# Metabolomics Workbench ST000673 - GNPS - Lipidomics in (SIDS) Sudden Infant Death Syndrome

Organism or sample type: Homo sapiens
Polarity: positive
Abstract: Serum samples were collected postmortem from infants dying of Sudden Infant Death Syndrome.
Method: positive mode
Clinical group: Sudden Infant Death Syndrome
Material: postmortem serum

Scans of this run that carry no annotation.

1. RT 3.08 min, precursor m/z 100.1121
* 55.0571;999
* 100.1141;812
* 83.0877;782
* 59.0624;67
* 53.0454;44

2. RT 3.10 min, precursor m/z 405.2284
* 323.2258;999
* 405.2272;639
* 364.2506;189
* 341.2309;66

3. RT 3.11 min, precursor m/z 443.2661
* 323.2249;999
* 383.2450;270
* 443.2654;270
* 309.2094;244

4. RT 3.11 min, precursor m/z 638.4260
* 638.4216;999
* 59.0647;185
* 582.2522;79
* 621.3103;78
* 582.2785;23
* 294.2023;22
* 578.1924;20
* 621.2802;20
* 363.1636;16
* 578.3772;15

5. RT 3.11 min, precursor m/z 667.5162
* 667.5164;999
* 323.2254;569
* 607.4929;508
* 309.2114;210
* 383.2466;61

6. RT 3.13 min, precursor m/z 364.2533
* 323.2248;999
* 329.2950;542
* 347.3052;357
* 364.2558;73
* 255.2609;52
* 254.2528;45
* 327.2874;43

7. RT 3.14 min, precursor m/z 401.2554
* 323.2231;999
* 401.2544;738
* 312.2944;667
* 311.2901;342
* 383.3257;271
* 383.2365;145
* 366.3141;141
* 283.1236;93
* 277.1587;92
* 174.9968;73

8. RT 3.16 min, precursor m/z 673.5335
* 329.2421;999
* 673.5297;874
* 367.2823;171
* 613.4999;74
* 389.2589;60

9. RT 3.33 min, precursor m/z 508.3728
* 508.3701;999
* 88.1136;504
* 379.1747;104
* 118.1240;50
* 490.2911;44
* 358.1807;25
* 88.0746;24

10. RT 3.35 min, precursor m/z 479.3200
* 88.1133;999
* 89.1165;184
* 59.0629;96

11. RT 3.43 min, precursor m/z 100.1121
* 55.0581;999
* 100.1141;799
* 83.0880;742
* 53.0407;57

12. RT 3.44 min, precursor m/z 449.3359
* 449.3372;999
* 59.0634;724
* 414.3318;39

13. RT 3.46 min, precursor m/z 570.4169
* 570.4188;999
* 385.2058;208
* 553.4843;124
* 517.4721;67
* 535.4666;60
* 489.4617;51
* 367.1908;51
* 499.4429;44
* 163.1067;38
* 553.4321;32

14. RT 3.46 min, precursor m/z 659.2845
* 659.2885;999
* 618.1747;314
* 553.2621;110
* 617.1783;55
* 642.4716;51
* 133.0853;36
* 599.3010;31
* 539.2089;27
* 650.9682;22
* 639.1452;15

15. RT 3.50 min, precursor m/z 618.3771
* 618.3774;999
* 559.1614;266
* 88.1146;229
* 531.2756;66
* 500.1620;29
* 558.1450;23
* 119.0837;13

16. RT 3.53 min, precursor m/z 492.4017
* 102.1290;999
* 475.2949;596
* 492.3953;589
* 363.1718;414
* 419.2310;335
* 307.1079;233
* 433.2703;160
* 251.0467;132
* 163.0153;88
* 433.2512;62

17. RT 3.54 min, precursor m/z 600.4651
* 600.4647;999
* 415.2538;215
* 133.0852;47
* 541.3215;36
* 177.1135;23
* 583.4505;23
* 89.0623;17
* 327.1976;16
* 221.1389;12
* 547.5012;12

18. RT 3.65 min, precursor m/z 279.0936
* 279.0911;999
* 149.0226;449
* 201.0458;338
* 98.9762;144
* 158.9957;136
* 219.0149;53
* 205.0854;49
* 159.0309;42
* 219.0516;35
* 173.0503;32

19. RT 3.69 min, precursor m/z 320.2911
* 320.2950;999
* 237.1064;92
* 98.9784;59
* 111.0793;45
* 102.1231;43
* 237.1705;39
* 115.0786;37
* 237.1259;26
* 181.0833;23
* 139.1135;20

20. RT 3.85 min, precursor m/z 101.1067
* 101.1098;999
* 59.0629;622
* 60.0464;173
* 84.0959;90
* 56.0602;89
* 84.0876;70
* 55.0552;38

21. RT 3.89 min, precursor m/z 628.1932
* 355.0681;999
* 371.1015;957
* 628.1931;752
* 445.1205;331
* 223.0627;212
* 266.9980;202
* 281.0479;199
* 341.0156;162
* 429.0882;159
* 297.0797;89

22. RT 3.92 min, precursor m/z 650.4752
* 650.4704;999
* 88.1135;108
* 563.3787;44
* 617.1729;27
* 184.0745;19
* 356.0837;14
* 632.1432;14
* 259.1646;12
* 635.4424;9
* 633.3024;9

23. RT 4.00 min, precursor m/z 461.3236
* 461.3183;999
* 417.3328;175
* 294.2492;17

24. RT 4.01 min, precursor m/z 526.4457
* 526.4429;999
* 88.1132;597
* 341.1804;222
* 133.0857;102
* 341.1987;55
* 327.1971;49
* 509.3908;45
* 509.3454;33
* 509.4498;33
* 89.0604;27

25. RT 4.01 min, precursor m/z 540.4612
* 505.4157;999
* 102.1279;538
* 327.2056;207
* 505.4605;193
* 95.0842;112
* 372.9762;111
* 523.4285;66
* 480.3379;63
* 101.1057;58
* 329.3217;52

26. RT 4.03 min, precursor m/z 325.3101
* 208.1700;999
* 308.2552;646
* 88.1132;628
* 180.1730;522
* 223.0991;170
* 308.1802;133
* 125.0925;127
* 177.1653;126
* 83.0883;112
* 127.0905;103

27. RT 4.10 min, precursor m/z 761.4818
* 761.4825;999
* 219.1740;733
* 744.4536;119
* 614.1808;86
* 184.0726;66
* 179.1064;34

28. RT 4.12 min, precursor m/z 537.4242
* 537.4167;999
* 59.0627;169
* 477.3230;35
* 479.3895;25
* 520.1353;21
* 433.2938;18
* 477.2142;14
* 282.0462;13
* 417.2814;13
* 282.0568;10

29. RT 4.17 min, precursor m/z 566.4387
* 369.3514;999
* 566.4423;333
* 548.3803;88
* 88.1136;86
* 415.2843;50

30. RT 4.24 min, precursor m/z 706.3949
* 706.3970;999
* 88.1135;212
* 646.1858;18
* 646.1546;14
* 184.0714;10

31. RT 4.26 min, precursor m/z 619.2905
* 619.2927;999
* 589.2858;147
* 563.2203;30
* 117.0107;24
* 361.1620;18
* 533.2096;18
* 560.1731;16
* 417.2256;14
* 507.1577;14
* 184.0755;12

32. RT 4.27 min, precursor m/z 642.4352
* 642.4354;999
* 625.4043;839
* 491.3365;656
* 357.2628;412
* 473.3246;263
* 119.0862;162
* 211.2073;159
* 339.2488;66
* 467.3717;44

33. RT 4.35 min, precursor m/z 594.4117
* 577.3862;999
* 119.0844;374
* 457.2926;140
* 443.3091;77
* 577.4771;76
* 457.0061;70
* 559.4720;63
* 577.4529;44
* 427.2824;40

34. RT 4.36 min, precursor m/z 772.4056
* 699.3173;999
* 755.3846;537
* 772.4057;471
* 579.2626;129
* 643.2579;108
* 184.0727;88
* 535.2010;65
* 579.2807;50
* 643.2763;42

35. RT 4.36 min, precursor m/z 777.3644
* 777.3622;999
* 616.1738;202
* 618.1853;31
* 717.2701;22
* 615.1835;17
* 617.1763;14
* 759.5333;12
* 717.3026;11
* 759.5571;8

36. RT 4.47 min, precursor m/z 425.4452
* 88.1130;999
* 425.4445;318
* 88.0759;108

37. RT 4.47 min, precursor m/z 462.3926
* 427.2504;999
* 444.3809;206
* 462.3911;153
* 179.0002;83
* 247.0617;56
* 164.9844;42

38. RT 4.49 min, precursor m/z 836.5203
* 836.5230;999
* 819.5045;200
* 337.2723;117
* 385.2722;93
* 763.4232;69
* 707.3761;42
* 219.1699;37
* 801.5187;29
* 184.0690;21
* 220.1757;21

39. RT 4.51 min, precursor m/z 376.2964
* 376.2941;999
* 341.2695;162
* 256.9645;120
* 359.3061;75
* 341.3073;59
* 293.2069;55
* 249.1434;50
* 267.2674;39
* 88.1126;30
* 341.1925;29

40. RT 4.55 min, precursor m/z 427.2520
* 427.2501;999
* 179.0029;194
* 164.9877;84
* 410.4178;52
* 261.0906;41
* 247.0586;30
* 180.9733;29
* 247.0710;24
* 88.1102;20
* 194.9919;18

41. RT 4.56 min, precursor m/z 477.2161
* 417.1576;999
* 335.1763;581
* 361.0951;405
* 279.1142;338
* 271.2049;225
* 223.0505;200
* 305.0329;177
* 215.1425;121
* 477.2162;58
* 243.1724;57

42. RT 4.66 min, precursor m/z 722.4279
* 621.3069;999
* 722.4186;889
* 102.1283;193
* 509.1829;72
* 565.2452;59

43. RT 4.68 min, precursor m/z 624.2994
* 512.1918;999
* 568.2564;842
* 511.1899;661
* 567.2579;225
* 455.1294;214
* 456.1342;196
* 510.1871;128
* 224.0555;121
* 223.0513;107
* 225.0523;107

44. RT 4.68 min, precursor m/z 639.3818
* 622.3091;999
* 566.2475;383
* 510.1856;264
* 509.1826;174
* 454.1243;107
* 336.1796;103
* 565.2458;103
* 335.1761;80
* 453.1206;79
* 280.1163;74

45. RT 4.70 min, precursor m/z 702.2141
* 702.2098;999
* 644.2910;500
* 643.2859;467
* 371.0976;458
* 355.0674;449
* 429.0851;363
* 445.1149;293
* 341.0163;221
* 281.0494;163
* 267.0020;112

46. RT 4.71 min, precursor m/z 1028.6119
* 621.3079;999
* 638.3348;337
* 1028.6096;120
* 565.2456;86
* 509.1833;48

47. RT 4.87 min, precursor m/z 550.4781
* 550.4828;999
* 88.1130;408
* 132.1385;78
* 429.3654;37
* 165.0923;36
* 532.4139;36
* 490.2537;32
* 533.4119;28
* 429.3869;23
* 533.4636;21

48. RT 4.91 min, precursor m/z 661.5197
* 661.5234;999
* 184.0728;432
* 643.5168;22
* 644.3865;17

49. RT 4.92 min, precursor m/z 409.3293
* 149.0222;999
* 392.2883;631
* 150.0266;350
* 167.0337;176
* 168.0378;109
* 223.1418;61
* 391.3114;54
* 321.2302;49
* 113.1316;47
* 71.0862;42

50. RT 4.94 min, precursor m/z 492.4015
* 492.4027;999
* 102.1277;843
* 475.2961;594
* 363.1729;288
* 419.2292;242
* 251.0442;93
* 74.0979;92
* 307.1059;91
* 451.3510;46
* 149.0253;39

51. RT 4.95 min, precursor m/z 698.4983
* 698.4915;999
* 638.1584;150
* 594.1661;53
* 638.1819;46
* 653.4592;36
* 521.1398;35
* 74.0986;35
* 639.4178;29
* 636.4391;24
* 515.4601;19

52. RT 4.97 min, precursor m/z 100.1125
* 100.1147;999
* 55.0586;986
* 83.0873;894
* 59.0666;54
* 53.0417;50

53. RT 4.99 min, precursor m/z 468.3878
* 468.3860;999
* 283.1744;614
* 451.3597;185
* 427.3463;93
* 133.0870;80
* 177.1100;58
* 89.0614;56
* 433.4047;30
* 88.1149;25

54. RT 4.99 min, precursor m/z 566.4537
* 566.4516;999
* 549.3098;549
* 399.2887;140
* 493.2472;113
* 437.1858;81
* 104.1086;38
* 133.0638;26

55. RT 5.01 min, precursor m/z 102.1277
* 102.1295;999
* 60.0480;565
* 60.0844;169
* 58.0688;109
* 74.1000;72

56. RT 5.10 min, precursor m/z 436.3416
* 436.3356;999
* 149.0238;760
* 419.3131;705
* 391.2783;543
* 419.1619;202
* 275.1552;112
* 127.1468;91
* 279.1553;90
* 167.0313;74
* 394.1962;71

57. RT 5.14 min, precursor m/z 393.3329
* 393.3336;999
* 150.0248;332
* 149.0227;318
* 151.0269;200
* 167.0341;64
* 169.0394;64
* 376.2679;48
* 168.0345;41
* 281.1603;39
* 57.0725;23

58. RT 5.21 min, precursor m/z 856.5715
* 856.5693;999
* 697.5229;297
* 698.5123;119
* 798.5490;110
* 796.4848;105
* 698.5319;93
* 796.5144;68
* 184.0691;65
* 638.4526;49
* 838.5783;38

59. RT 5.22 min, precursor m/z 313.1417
* 149.0234;999
* 91.0562;682
* 205.0858;163
* 254.1469;102
* 121.0284;66
* 295.2096;55
* 271.1294;53
* 296.2351;41

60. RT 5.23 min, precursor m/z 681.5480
* 681.5486;999
* 622.4749;283
* 498.4831;116
* 621.3083;25
* 474.4554;17
* 468.4830;13

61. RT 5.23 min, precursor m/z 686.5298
* 675.5430;999
* 184.0723;333
* 686.5304;304
* 638.4541;301
* 514.4571;178
* 676.5472;115

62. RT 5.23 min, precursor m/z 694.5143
* 694.5151;999
* 579.5355;143
* 492.4792;77
* 664.9802;67
* 474.4691;61
* 654.4147;33
* 665.4792;16
* 692.3028;16
* 448.7906;12
* 493.4883;11

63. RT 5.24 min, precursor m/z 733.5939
* 675.5419;999
* 733.5833;413
* 184.0731;310

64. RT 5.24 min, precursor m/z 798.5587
* 798.5554;999
* 780.5512;242
* 184.0717;165
* 391.2836;101
* 697.5249;49
* 698.5361;45
* 711.4078;21
* 149.0206;19
* 739.4173;18
* 149.0289;14

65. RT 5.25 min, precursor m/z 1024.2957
* 1024.2922;999
* 697.5233;827
* 675.5406;715
* 698.5307;582
* 676.5578;195
* 676.5353;159
* 184.0737;158
* 677.5566;80
* 638.4454;77
* 920.4695;62

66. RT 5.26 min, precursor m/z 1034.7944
* 697.5203;999
* 1034.7992;424
* 638.4564;152
* 514.4479;70
* 698.5189;59
* 698.5398;50

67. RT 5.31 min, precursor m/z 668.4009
* 651.3790;999
* 595.3166;851
* 668.4069;342
* 539.2557;143
* 623.3517;113
* 159.0806;105
* 627.3493;83
* 253.1206;78
* 215.1431;74
* 231.0780;63

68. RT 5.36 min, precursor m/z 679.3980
* 184.0731;999
* 185.0767;181
* 59.0632;143
* 619.1835;105
* 619.2028;62
* 677.3364;42

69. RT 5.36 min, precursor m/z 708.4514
* 649.4941;999
* 525.5012;495
* 88.1137;481
* 621.3398;274
* 593.5132;160
* 495.4977;140
* 524.4958;125
* 648.4828;97
* 519.4866;87
* 518.4786;87

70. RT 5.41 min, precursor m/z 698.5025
* 639.4492;999
* 515.4627;723
* 653.4421;292
* 638.1508;197
* 514.4579;168
* 638.4476;154
* 594.1666;125
* 119.0855;67
* 638.1221;64
* 514.4406;48

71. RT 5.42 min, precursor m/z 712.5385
* 701.5529;999
* 184.0717;513
* 664.4672;364
* 540.4719;236
* 571.4677;104
* 700.4789;76
* 702.5572;72
* 59.0637;59
* 266.1741;41

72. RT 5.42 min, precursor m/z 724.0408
* 665.4675;999
* 664.4619;777
* 540.4700;576
* 541.4745;475
* 724.0327;106

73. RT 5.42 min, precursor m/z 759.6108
* 701.5543;999
* 184.0712;465

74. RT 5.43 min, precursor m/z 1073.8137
* 723.5356;999
* 1073.8124;459
* 664.4613;158
* 724.5369;139
* 540.4662;72

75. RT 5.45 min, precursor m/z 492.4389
* 492.4353;999
* 429.3719;631
* 102.1279;269
* 475.2972;239
* 363.1718;176
* 419.2338;139
* 307.1093;73
* 165.0907;68
* 251.0474;68
* 100.1102;31

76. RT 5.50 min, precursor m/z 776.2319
* 776.2269;999
* 617.1735;627
* 184.0726;429
* 371.0990;308
* 355.0672;300
* 717.4477;300
* 616.1721;240
* 593.4538;211
* 281.0486;171
* 445.1196;156

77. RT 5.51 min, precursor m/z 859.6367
* 413.2656;999
* 469.3657;183
* 797.4605;117
* 469.3286;111
* 799.4879;90
* 799.5450;59
* 801.5644;50
* 799.5168;50
* 699.5421;49
* 806.4915;44

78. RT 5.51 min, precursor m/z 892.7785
* 615.5233;999
* 614.5195;311
* 875.5549;265
* 613.5171;209
* 429.3707;47

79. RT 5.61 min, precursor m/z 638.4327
* 638.4319;999
* 621.3096;755
* 88.1130;231
* 509.1798;146
* 565.2462;121
* 453.1268;49
* 335.1772;43
* 279.1132;31

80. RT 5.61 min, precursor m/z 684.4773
* 667.4561;999
* 684.4783;615
* 119.0861;178
* 643.2874;107

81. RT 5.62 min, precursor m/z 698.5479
* 680.5444;999
* 518.4922;535
* 262.2532;366
* 639.4464;285
* 638.1557;230
* 515.4670;134
* 681.4370;87
* 500.4714;84
* 280.2616;54
* 653.4377;49

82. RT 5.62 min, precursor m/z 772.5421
* 772.5444;999
* 184.0724;152
* 712.5389;110
* 653.4700;31
* 652.4664;12
* 529.4700;9
* 589.4797;7
* 711.5541;6

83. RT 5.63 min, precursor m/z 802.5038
* 219.1743;999
* 220.1780;573
* 785.5286;298
* 729.4665;42

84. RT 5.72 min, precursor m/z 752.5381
* 693.4449;999
* 569.4517;765
* 547.4703;194
* 146.9810;108

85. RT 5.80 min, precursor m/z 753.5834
* 753.5826;999
* 184.0726;357
* 694.4481;178
* 570.4576;128
* 548.4738;38
* 569.4524;20
* 693.4498;19
* 146.9817;17

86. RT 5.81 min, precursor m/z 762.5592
* 762.5667;999
* 621.4845;391
* 577.5173;188
* 184.0725;121
* 704.5703;30
* 617.1818;17
* 615.1841;16

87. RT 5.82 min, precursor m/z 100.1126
* 55.0578;999
* 83.0884;821
* 100.1149;622
* 58.0718;55
* 53.0410;40

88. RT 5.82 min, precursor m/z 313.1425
* 149.0218;999
* 91.0546;559
* 313.1455;361
* 205.0861;313

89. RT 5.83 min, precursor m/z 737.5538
* 737.5507;999
* 678.4796;222
* 554.4883;159
* 552.5123;10
* 619.1619;10
* 532.5116;9

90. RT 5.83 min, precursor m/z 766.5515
* 577.5163;999
* 766.5497;587
* 749.5308;74
* 625.5038;69
* 184.0726;64

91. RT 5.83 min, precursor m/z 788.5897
* 730.5346;999
* 788.5912;750
* 603.5320;368
* 647.5031;254
* 184.0732;198

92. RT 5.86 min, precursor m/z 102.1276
* 102.1296;999
* 60.0483;589
* 60.0851;184
* 58.0696;82
* 74.0996;71

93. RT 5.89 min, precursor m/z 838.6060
* 780.5510;999
* 653.5439;112
* 184.0733;105

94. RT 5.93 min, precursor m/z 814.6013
* 756.5518;999
* 629.5385;400
* 184.0736;157
* 628.5379;82
* 627.5325;50

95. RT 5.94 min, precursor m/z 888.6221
* 830.5669;999
* 888.6212;275
* 184.0721;108

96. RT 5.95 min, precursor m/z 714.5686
* 703.5717;999
* 666.4786;441
* 184.0724;415
* 573.4871;342
* 542.4863;227
* 704.5721;160
* 667.4760;52

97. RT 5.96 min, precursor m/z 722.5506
* 722.5431;999
* 520.5050;84
* 502.4938;71
* 693.0086;69
* 682.4448;31
* 693.5079;16
* 462.7959;15
* 184.0720;14
* 280.2635;13
* 521.5155;12

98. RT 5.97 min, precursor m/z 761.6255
* 703.5713;999
* 184.0728;260

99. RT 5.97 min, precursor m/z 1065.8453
* 703.5703;999
* 725.5468;634
* 1065.8383;449
* 184.0725;127
* 666.4799;123
* 704.5739;85
* 726.5515;70

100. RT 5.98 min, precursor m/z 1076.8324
* 725.5530;999
* 1076.8336;527
* 666.4808;190
* 726.5563;120
* 542.4908;54
